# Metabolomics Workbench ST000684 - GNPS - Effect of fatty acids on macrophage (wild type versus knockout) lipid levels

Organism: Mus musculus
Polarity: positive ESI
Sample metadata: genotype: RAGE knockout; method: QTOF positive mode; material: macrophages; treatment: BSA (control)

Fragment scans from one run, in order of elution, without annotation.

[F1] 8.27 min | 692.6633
INTENSE [over 25%]: [413.2653 414.2689 577.5170]
MODERATE [5 to 25%]: [301.1399 302.1441 657.5762 675.5829]
FAINT [up to 5%]: [59.0629 419.3448 675.4943]

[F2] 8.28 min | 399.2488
INTENSE [over 25%]: [299.1660 399.2489]
MODERATE [5 to 25%]: [199.0813 256.9567 338.9621 338.9704 381.2453 381.3128]
FAINT [up to 5%]: [59.0490 59.0625 102.1333 154.0884 175.0148 199.0624 256.9776 338.9835]

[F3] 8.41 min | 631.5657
INTENSE [over 25%]: [264.2673 265.2709 613.6077]
MODERATE [5 to 25%]: [252.2673 253.2707 282.2773 283.2801 601.6089]

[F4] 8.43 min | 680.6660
INTENSE [over 25%]: [663.4495 680.6639]
MODERATE [5 to 25%]: [59.0625 495.2654 551.3297 607.3886]
FAINT [up to 5%]: [264.2676 565.5182 604.6053 664.4615]

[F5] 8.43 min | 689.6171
INTENSE [over 25%]: [689.6188]
MODERATE [5 to 25%]: [393.2797 591.5673]
FAINT [up to 5%]: [59.0648 184.0733 281.1713 315.2647 341.3152 394.2924 411.2387 574.4957 574.5191 575.5067 591.4825 591.4981 591.5485 615.5910 629.5560 631.6011 653.6259 654.5711 654.6031 657.5903 671.5857 671.6293 672.4036 672.5353 673.5661]

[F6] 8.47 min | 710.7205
INTENSE [over 25%]: [710.7144]
MODERATE [5 to 25%]: [88.1122 552.5096 604.6154 605.6019 622.6031]
FAINT [up to 5%]: [59.0633 89.1143 184.0704 264.2693 551.4951 551.5163 588.5544 595.5014 604.5828 605.6235 605.6485 611.5764 623.6270 633.6323 644.5990 675.5794 675.6307 675.6491 692.5452 693.4966 693.5856 693.6321]

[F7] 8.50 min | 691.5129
INTENSE [over 25%]: [301.1404 413.2663]
MODERATE [5 to 25%]: [691.5159]
FAINT [up to 5%]: [184.0728 576.5090]

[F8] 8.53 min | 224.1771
INTENSE [over 25%]: [163.9678 182.1261 224.1765]
MODERATE [5 to 25%]: [73.0610 98.0753 122.9395 123.0559 131.1050 140.0831 141.0978 141.1409 149.0223 150.0210 164.1189 165.1364 178.0547 207.1517]
FAINT [up to 5%]: [73.0687 84.0778 99.0526 119.9810 122.0744 139.0549 165.1015 182.0592 189.0693 189.1062 206.1066]

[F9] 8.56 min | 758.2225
INTENSE [over 25%]: [758.2213]
MODERATE [5 to 25%]: [281.0507 341.0164 355.0686 415.0343 429.0885 503.1058]
FAINT [up to 5%]: [147.0641 184.0725 207.0307 221.0831 266.9998 295.1041 326.9662 741.1977]

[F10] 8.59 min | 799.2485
INTENSE [over 25%]: [799.2526]
MODERATE [5 to 25%]: [59.0620 391.2855 392.2887]
FAINT [up to 5%]: [149.0213 150.0240 167.0300 261.1538 279.1638 280.1595 392.3189 405.2989 614.5173 614.5538 619.6346 650.5905 658.5687 684.6070 701.5468 739.4180 739.4631 739.4858 748.4985 756.5092 766.5327 781.6837 782.5589 782.6991]

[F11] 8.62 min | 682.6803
INTENSE [over 25%]: [665.4617 682.6797]
MODERATE [5 to 25%]: [59.0623 496.2766 553.3408 609.3973]
FAINT [up to 5%]: [88.1132 440.2123 497.2704 552.3371 567.4977 567.5195 567.5485 601.6056 615.5990 619.6161 624.6214 633.5800 633.6057 637.6251 637.6538 646.6198 647.5834 647.6353 664.6198 664.6520 665.6006 665.6584]

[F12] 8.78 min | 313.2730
INTENSE [over 25%]: [91.0543 149.0222 313.2747]
MODERATE [5 to 25%]: [205.0842 239.0688 257.2534]
FAINT [up to 5%]: [83.0851 121.0285 296.2003]
